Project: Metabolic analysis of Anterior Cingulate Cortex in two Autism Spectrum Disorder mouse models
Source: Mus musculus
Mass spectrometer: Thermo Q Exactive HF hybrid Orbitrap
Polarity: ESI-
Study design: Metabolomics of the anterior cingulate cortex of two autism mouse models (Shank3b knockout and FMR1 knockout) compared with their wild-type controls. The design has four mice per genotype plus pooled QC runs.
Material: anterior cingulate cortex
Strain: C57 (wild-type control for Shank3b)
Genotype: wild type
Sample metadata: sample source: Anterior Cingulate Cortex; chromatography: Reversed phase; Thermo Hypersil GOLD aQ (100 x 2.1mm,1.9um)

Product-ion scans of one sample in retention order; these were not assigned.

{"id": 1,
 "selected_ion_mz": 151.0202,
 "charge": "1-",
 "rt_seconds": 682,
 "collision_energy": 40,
 "ions": {"131.0142": 100,"132.0136": 33,"136.0174": 18,"118.8997": 15,"71.0553": 8,"59.0650": 7}}

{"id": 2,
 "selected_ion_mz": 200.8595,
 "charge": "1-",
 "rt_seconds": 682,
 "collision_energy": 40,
 "ions": {"99.9260": 100,"200.8596": 69,"100.9262": 4}}

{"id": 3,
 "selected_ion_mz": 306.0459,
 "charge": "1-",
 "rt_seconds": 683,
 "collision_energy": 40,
 "ions": {"174.0246": 100,"288.0370": 92,"175.0212": 72,"306.0440": 32,"302.2845": 20,"262.0401": 19,"130.9042": 18,"279.9626": 17,"66.8928": 17,"200.0242": 15,"149.1210": 15,"55.0618": 15,"273.7487": 14,"104.0474": 14}}

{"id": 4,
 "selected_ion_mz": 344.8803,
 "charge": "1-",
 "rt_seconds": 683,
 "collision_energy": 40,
 "ions": {"142.9254": 100,"344.8786": 16,"327.2552": 13,"260.1056": 11,"227.0233": 11,"101.1346": 10}}

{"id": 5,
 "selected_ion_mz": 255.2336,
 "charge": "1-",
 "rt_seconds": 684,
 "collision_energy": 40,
 "ions": {"255.2336": 100,"80.9846": 1}}

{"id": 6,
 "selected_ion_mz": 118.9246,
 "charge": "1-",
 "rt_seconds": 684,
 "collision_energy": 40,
 "ions": {"118.9246": 100,"101.9244": 5,"99.9260": 2,"101.9310": 1,"102.9297": 1}}

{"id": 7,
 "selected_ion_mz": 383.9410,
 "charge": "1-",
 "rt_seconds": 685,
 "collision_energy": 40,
 "ions": {"59.0140": 100,"235.9751": 19,"80.9646": 19,"133.0767": 17,"215.1077": 15,"58.0257": 15,"197.8367": 14}}

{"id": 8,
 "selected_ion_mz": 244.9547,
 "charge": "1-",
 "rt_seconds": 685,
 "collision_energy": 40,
 "ions": {"142.9252": 100,"244.9554": 46,"143.9246": 9}}

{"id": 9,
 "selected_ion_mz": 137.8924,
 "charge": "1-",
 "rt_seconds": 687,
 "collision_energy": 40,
 "ions": {"137.8917": 100,"78.2525": 18,"71.2333": 17,"73.6383": 15,"98.2613": 14}}

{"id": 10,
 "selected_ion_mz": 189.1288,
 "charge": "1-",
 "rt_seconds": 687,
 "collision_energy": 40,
 "ions": {"189.1292": 100,"100.3330": 11,"68.5374": 11,"97.7583": 11,"87.0073": 11,"57.9101": 10}}

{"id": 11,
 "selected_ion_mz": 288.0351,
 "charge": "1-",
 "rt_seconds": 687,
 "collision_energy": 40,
 "ions": {"288.0362": 100,"142.9252": 22,"95.3107": 19,"228.7965": 18,"68.8642": 18,"84.7358": 17}}

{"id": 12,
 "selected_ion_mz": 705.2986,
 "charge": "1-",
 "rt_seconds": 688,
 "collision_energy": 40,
 "ions": {"85.0300": 100,"103.0402": 98,"675.0765": 66,"277.0724": 60,"113.0886": 59,"299.2275": 59,"420.2731": 55,"292.9984": 54,"180.8143": 53}}

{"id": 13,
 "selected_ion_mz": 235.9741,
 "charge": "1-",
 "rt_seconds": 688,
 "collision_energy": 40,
 "ions": {"59.0140": 100,"191.9845": 8,"235.9737": 5,"208.9511": 3}}

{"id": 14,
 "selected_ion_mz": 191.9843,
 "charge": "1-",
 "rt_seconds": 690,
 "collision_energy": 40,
 "ions": {"59.0140": 100,"124.9883": 4,"144.5184": 4,"50.7476": 3,"154.7642": 3,"168.2091": 3}}

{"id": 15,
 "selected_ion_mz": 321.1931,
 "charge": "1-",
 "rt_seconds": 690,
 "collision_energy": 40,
 "ions": {"321.1928": 100,"303.1813": 40,"76.9701": 36,"142.9256": 23,"277.9301": 10}}

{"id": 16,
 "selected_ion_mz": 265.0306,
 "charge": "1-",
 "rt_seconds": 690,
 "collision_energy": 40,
 "ions": {"133.0097": 100,"265.0306": 29,"131.0141": 16,"142.9252": 15,"221.0246": 15,"108.9478": 8}}

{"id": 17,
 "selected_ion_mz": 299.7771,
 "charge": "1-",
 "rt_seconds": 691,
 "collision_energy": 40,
 "ions": {"199.8522": 100,"299.7766": 48,"87.0221": 14,"272.2626": 12}}

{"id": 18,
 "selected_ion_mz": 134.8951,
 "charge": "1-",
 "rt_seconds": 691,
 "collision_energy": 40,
 "ions": {"134.8950": 100,"99.9261": 5,"117.9191": 1}}

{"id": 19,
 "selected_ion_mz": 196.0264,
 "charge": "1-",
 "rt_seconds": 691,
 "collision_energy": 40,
 "ions": {"176.0205": 100,"132.0134": 89,"133.0096": 59,"125.9140": 45,"72.9547": 44}}

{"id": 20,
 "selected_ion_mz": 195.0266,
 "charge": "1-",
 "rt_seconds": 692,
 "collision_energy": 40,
 "ions": {"176.8952": 100,"131.0160": 72,"176.0208": 51,"52.0812": 45,"68.8781": 41,"79.0614": 40}}

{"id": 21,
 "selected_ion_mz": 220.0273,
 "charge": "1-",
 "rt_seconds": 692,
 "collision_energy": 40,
 "ions": {"220.0270": 100,"89.0023": 8,"143.9249": 7,"117.9288": 6,"88.0062": 5,"202.8507": 3,"142.9253": 3,"202.0184": 3,"87.0065": 2,"205.7786": 2}}

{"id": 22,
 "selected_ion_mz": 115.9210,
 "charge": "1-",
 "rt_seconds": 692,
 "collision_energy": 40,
 "ions": {"115.9210": 100,"99.9260": 40,"100.9263": 1}}

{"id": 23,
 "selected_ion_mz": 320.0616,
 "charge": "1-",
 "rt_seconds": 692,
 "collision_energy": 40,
 "ions": {"201.5737": 100,"74.5348": 96,"70.6452": 89,"308.2008": 88,"94.0835": 85}}

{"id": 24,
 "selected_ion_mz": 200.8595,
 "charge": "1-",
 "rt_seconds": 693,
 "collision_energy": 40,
 "ions": {"99.9260": 100,"200.8596": 75,"100.9261": 4}}

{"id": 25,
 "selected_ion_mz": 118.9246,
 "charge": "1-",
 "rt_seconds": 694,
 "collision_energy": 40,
 "ions": {"118.9246": 100,"101.9243": 4,"99.9258": 2,"101.9306": 1}}

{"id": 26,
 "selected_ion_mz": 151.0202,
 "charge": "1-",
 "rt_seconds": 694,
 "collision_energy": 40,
 "ions": {"131.0141": 100,"132.0133": 21,"136.0172": 15,"118.9003": 10,"76.0344": 7,"90.8759": 6,"84.0120": 6}}

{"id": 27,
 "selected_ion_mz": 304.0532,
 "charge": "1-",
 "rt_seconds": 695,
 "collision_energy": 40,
 "ions": {"173.0275": 100,"174.0240": 100,"302.2772": 65,"287.0390": 51,"286.0436": 48,"65.0459": 39,"100.8774": 38}}

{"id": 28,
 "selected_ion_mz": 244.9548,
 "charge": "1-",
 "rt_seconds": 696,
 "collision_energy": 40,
 "ions": {"142.9253": 100,"244.9550": 53,"143.9254": 9}}

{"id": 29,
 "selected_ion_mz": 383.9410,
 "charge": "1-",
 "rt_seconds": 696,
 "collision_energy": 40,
 "ions": {"59.0141": 100,"235.9738": 32,"337.4088": 23,"339.9465": 21,"236.0760": 20,"195.7824": 19,"374.3855": 19}}

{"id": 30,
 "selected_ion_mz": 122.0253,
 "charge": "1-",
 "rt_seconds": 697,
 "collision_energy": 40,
 "ions": {"94.0303": 100,"122.0249": 84,"66.0351": 37,"79.0626": 13}}

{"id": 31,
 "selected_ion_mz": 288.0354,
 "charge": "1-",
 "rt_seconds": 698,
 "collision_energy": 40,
 "ions": {"288.0357": 100,"142.9253": 35,"150.0951": 23,"79.9236": 22}}

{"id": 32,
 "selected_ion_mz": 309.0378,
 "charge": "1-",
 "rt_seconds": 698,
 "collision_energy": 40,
 "ions": {"264.9102": 100,"142.9261": 95,"101.1423": 69,"262.6479": 66,"73.4085": 54,"261.6965": 51}}

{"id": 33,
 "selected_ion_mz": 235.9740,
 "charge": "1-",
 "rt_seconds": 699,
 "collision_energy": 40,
 "ions": {"59.0140": 100,"191.9845": 8,"235.9740": 5}}

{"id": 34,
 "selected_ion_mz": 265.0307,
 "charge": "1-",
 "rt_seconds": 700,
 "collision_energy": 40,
 "ions": {"133.0094": 100,"221.0247": 25,"265.0320": 22,"142.9252": 20,"131.0139": 19,"247.0210": 9,"243.1620": 8}}

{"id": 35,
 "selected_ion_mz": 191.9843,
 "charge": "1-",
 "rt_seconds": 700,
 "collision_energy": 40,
 "ions": {"59.0141": 100,"107.9265": 9,"86.3971": 4,"109.6105": 4,"69.7439": 4,"102.4480": 4,"62.2056": 3}}

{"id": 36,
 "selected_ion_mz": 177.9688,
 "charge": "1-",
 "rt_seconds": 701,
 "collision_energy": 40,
 "ions": {"59.0141": 100,"108.6513": 8,"74.9967": 7}}

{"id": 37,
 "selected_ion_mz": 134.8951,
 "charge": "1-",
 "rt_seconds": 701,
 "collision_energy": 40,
 "ions": {"134.8950": 100,"99.9262": 7,"117.9189": 1}}

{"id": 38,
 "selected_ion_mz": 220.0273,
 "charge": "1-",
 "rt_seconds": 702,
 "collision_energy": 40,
 "ions": {"220.0271": 100,"89.0024": 10,"143.9259": 5,"117.9291": 4,"88.0061": 4,"118.9253": 4,"202.0174": 3,"202.8503": 3,"87.0065": 3,"80.9661": 3,"175.9519": 2,"101.1391": 2}}

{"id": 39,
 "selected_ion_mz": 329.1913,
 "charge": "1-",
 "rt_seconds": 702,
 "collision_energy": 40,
 "ions": {"302.2976": 100,"142.9254": 93,"141.9284": 53,"154.8172": 49,"219.1931": 44}}

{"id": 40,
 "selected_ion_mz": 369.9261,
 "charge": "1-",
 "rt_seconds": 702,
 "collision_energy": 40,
 "ions": {"59.0141": 100,"288.4982": 40,"57.2405": 34,"94.2698": 34,"214.2804": 33}}

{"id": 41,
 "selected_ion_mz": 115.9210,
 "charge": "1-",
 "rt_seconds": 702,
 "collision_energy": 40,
 "ions": {"115.9210": 100,"99.9261": 39}}

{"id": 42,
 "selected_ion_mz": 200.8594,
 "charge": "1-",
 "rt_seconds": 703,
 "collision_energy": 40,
 "ions": {"99.9261": 100,"200.8596": 69,"100.9262": 4,"59.0140": 3}}

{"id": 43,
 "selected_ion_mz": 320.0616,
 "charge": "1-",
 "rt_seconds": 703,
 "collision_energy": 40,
 "ions": {"302.2971": 100,"302.0501": 65,"213.0066": 60,"130.0177": 55,"121.1443": 55}}

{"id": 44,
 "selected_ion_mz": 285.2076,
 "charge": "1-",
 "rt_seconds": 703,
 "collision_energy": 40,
 "ions": {"285.2072": 100,"263.7095": 13}}

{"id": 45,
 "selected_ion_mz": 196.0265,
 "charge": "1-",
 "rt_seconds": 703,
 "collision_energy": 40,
 "ions": {"132.0137": 100,"176.0200": 83,"133.0098": 44,"172.9472": 34,"72.0053": 29,"72.9499": 29,"173.8761": 28}}

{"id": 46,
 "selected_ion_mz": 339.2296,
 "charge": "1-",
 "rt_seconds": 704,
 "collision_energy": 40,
 "ions": {"339.2293": 100,"302.2871": 41,"138.1071": 20,"205.0988": 19,"149.1170": 18,"252.1809": 16,"126.1170": 15,"83.8915": 15}}

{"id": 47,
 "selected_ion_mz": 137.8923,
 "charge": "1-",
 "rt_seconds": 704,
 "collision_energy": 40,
 "ions": {"137.8920": 100,"61.0335": 18,"56.0302": 12}}

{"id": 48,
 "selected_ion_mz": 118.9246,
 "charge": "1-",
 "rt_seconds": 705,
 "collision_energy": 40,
 "ions": {"118.9246": 100,"101.9242": 5,"99.9261": 2,"101.9309": 1,"102.9301": 1}}

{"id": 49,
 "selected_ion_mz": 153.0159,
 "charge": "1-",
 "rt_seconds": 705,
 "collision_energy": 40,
 "ions": {"133.0096": 100,"153.0164": 16,"109.8913": 6,"101.1328": 6,"58.0653": 5}}

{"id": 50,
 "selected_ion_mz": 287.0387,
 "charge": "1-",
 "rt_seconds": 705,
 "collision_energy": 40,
 "ions": {"287.0396": 100,"142.9255": 50,"197.9745": 14}}

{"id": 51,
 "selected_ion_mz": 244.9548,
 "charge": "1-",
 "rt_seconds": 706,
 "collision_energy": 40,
 "ions": {"142.9253": 100,"244.9552": 49,"143.9261": 7}}

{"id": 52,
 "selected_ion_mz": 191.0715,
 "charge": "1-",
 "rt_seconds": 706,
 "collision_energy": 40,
 "ions": {"59.0140": 100,"148.9397": 35,"166.0538": 10,"178.9939": 9,"99.9265": 9,"129.9023": 9}}

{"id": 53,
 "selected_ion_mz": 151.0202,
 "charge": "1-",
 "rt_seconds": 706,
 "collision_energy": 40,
 "ions": {"131.0142": 100,"132.0134": 27,"136.0164": 21,"104.1372": 6,"83.0751": 6}}

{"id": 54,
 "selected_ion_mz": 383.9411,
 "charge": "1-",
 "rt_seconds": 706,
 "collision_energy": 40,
 "ions": {"59.0142": 100,"235.9729": 37,"129.9106": 23,"272.9833": 22}}

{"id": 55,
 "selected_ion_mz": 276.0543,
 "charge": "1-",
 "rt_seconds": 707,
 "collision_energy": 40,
 "ions": {"131.0139": 100,"130.0177": 71,"276.0551": 49,"145.0302": 35,"144.0332": 35,"232.0482": 27,"142.9255": 25,"243.8524": 18,"172.9443": 12,"77.9967": 11}}

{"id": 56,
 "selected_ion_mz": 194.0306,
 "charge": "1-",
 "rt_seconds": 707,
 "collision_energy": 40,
 "ions": {"59.0140": 100,"176.8962": 71,"130.0177": 61,"86.7612": 50,"143.3014": 48,"90.2111": 40,"94.5094": 39}}

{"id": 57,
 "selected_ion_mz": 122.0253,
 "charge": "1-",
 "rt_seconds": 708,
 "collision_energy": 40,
 "ions": {"122.0250": 100,"94.0300": 99,"66.0350": 38}}

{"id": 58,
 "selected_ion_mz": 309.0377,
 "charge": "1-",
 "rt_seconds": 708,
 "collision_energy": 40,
 "ions": {"302.2943": 100,"177.0164": 85,"241.1693": 73,"80.9663": 71,"170.8892": 66,"69.9529": 62,"61.0527": 59}}

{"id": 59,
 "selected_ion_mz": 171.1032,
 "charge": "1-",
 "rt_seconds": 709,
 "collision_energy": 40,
 "ions": {"171.1031": 100,"127.1131": 11}}

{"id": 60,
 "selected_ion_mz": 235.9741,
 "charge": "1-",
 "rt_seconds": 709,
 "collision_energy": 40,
 "ions": {"59.0140": 100,"191.9844": 8,"235.9740": 5}}

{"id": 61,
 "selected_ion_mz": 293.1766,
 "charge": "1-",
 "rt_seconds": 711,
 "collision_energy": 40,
 "ions": {"221.1551": 100,"236.1057": 75,"220.1473": 48,"293.1763": 12,"71.0140": 7,"205.1240": 6,"177.0920": 5,"192.1165": 5,"222.1583": 3}}

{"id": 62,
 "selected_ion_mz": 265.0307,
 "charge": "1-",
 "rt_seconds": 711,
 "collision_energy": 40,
 "ions": {"133.0096": 100,"265.0311": 25,"221.0238": 19,"131.0142": 18,"142.9250": 16,"247.0249": 8,"78.1097": 6,"139.0048": 6,"172.1467": 6}}

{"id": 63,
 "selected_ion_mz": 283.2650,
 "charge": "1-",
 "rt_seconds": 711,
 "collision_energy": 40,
 "ions": {"283.2649": 100,"265.1797": 1}}

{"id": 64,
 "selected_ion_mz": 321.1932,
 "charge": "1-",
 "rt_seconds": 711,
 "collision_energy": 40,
 "ions": {"321.1930": 100,"76.9703": 52,"303.1805": 47,"150.9891": 9,"285.9232": 8,"103.9146": 8,"94.9812": 8,"142.9244": 7,"175.0214": 7,"277.2933": 7,"182.9666": 7}}

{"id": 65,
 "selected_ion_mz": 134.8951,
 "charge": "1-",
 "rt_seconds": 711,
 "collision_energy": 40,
 "ions": {"134.8950": 100,"99.9263": 6}}

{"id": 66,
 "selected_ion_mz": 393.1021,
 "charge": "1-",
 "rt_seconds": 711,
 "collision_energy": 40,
 "ions": {"99.9260": 100,"393.1020": 62,"116.9288": 24,"171.9473": 14,"381.2746": 10,"112.1291": 9,"115.9214": 8}}

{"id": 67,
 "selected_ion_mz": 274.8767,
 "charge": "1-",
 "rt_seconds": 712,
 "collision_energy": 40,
 "ions": {"142.9254": 100,"260.8607": 37,"242.8509": 36,"130.0179": 36,"144.0334": 24,"129.0214": 18,"231.0522": 13,"131.0147": 12,"257.0458": 10,"220.1495": 9,"134.0644": 9,"101.1073": 8}}

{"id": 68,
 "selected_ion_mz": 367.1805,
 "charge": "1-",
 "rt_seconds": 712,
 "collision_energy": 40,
 "ions": {"367.1795": 100,"96.9603": 58,"142.9247": 24,"189.0276": 16,"149.1213": 15,"51.0337": 15}}

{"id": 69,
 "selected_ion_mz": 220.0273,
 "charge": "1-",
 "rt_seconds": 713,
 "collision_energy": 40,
 "ions": {"220.0272": 100,"205.1240": 17,"89.0023": 11,"148.0533": 6,"143.9253": 6,"88.0062": 4,"87.0067": 3,"118.9258": 3,"119.9238": 3,"202.8528": 3,"117.9287": 2,"172.8838": 2,"177.0149": 2}}

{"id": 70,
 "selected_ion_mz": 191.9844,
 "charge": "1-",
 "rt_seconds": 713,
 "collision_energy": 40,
 "ions": {"59.0140": 100,"107.9269": 8,"96.7090": 4,"60.5080": 4,"117.2856": 4}}

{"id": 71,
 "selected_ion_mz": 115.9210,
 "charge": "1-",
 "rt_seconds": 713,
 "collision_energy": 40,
 "ions": {"115.9210": 100,"99.9261": 40,"100.9263": 1}}

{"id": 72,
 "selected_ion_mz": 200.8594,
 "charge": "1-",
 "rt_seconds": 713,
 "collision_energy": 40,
 "ions": {"99.9261": 100,"200.8596": 69,"100.9260": 4}}

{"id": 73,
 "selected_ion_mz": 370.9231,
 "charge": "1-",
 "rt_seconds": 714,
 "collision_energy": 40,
 "ions": {"59.0140": 100,"299.2346": 57,"80.9634": 48,"330.0278": 43}}

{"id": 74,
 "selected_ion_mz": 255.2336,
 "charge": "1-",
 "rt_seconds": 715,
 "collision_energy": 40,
 "ions": {"255.2337": 100,"63.8080": 1}}

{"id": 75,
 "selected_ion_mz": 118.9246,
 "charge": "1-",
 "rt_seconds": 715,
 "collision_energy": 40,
 "ions": {"118.9246": 100,"101.9243": 4,"99.9259": 2,"101.9305": 1,"51.8962": 1}}

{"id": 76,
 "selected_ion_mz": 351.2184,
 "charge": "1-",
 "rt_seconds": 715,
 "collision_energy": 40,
 "ions": {"351.2212": 100,"142.9253": 77,"221.1184": 66,"136.9260": 59}}

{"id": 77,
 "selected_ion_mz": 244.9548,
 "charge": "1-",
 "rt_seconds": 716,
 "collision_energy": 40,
 "ions": {"142.9253": 100,"244.9551": 49,"143.9256": 8}}

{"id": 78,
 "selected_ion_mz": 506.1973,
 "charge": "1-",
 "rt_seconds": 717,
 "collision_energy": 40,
 "ions": {"302.3008": 100,"253.0553": 67,"356.2440": 61,"391.7815": 60,"83.9286": 56}}

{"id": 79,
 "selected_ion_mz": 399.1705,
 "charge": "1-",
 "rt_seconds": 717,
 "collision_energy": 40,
 "ions": {"154.9480": 100,"317.2081": 12,"70.1105": 10,"92.9934": 10,"270.4724": 9,"157.7903": 9,"99.2856": 9}}

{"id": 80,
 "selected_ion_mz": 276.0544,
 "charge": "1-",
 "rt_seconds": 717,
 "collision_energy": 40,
 "ions": {"131.0139": 100,"130.0176": 91,"276.0551": 53,"144.0334": 51,"145.0296": 28,"232.0476": 27,"243.8501": 19,"142.9251": 17,"143.9248": 16,"244.0294": 15,"267.7979": 13,"82.0154": 13,"99.0640": 12,"220.0616": 12}}

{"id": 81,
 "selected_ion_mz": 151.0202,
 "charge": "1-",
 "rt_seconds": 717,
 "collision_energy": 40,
 "ions": {"131.0142": 100,"132.0129": 33,"136.0169": 22,"118.8998": 11}}

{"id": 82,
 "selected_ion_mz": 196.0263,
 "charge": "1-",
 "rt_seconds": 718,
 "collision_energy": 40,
 "ions": {"132.0137": 100,"133.0099": 78,"176.0201": 65,"178.0158": 37,"163.1437": 32}}

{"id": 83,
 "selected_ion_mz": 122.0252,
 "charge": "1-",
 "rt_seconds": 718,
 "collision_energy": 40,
 "ions": {"122.0249": 100,"94.0302": 99,"66.0348": 42}}

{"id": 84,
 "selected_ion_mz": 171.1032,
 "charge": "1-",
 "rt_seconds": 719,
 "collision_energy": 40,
 "ions": {"171.1032": 100,"169.1552": 7}}

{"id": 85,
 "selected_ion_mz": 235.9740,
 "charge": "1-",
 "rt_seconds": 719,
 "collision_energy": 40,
 "ions": {"59.0140": 100,"191.9845": 8,"235.9740": 5}}

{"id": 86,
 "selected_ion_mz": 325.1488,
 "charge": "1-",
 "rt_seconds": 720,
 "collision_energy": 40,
 "ions": {"325.1458": 100,"183.0126": 62,"302.2930": 22,"96.9609": 17,"165.9311": 13,"101.1391": 12,"138.8858": 10}}

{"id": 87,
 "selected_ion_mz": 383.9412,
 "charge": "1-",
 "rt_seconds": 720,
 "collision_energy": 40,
 "ions": {"59.0140": 100,"235.9749": 22,"175.0397": 20,"289.6806": 17,"207.9803": 15}}

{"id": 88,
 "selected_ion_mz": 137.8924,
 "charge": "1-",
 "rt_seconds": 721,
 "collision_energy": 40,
 "ions": {"137.8922": 100,"67.1365": 15,"81.4008": 13}}

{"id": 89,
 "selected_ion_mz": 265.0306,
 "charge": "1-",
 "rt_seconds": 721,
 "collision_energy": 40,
 "ions": {"133.0096": 100,"131.0139": 29,"221.0245": 27,"265.0322": 27,"142.9253": 16,"250.0264": 8,"91.8727": 7,"132.0137": 6,"172.9590": 6,"52.9443": 5}}

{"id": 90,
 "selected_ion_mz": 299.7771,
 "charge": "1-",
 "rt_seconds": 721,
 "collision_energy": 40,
 "ions": {"199.8523": 100,"299.7767": 50,"172.9673": 17,"138.8858": 13}}

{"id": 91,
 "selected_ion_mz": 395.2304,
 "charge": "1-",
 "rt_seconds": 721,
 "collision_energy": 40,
 "ions": {"59.0142": 100,"149.1375": 82,"98.9459": 80,"324.0172": 77,"139.9673": 75,"274.3421": 74}}
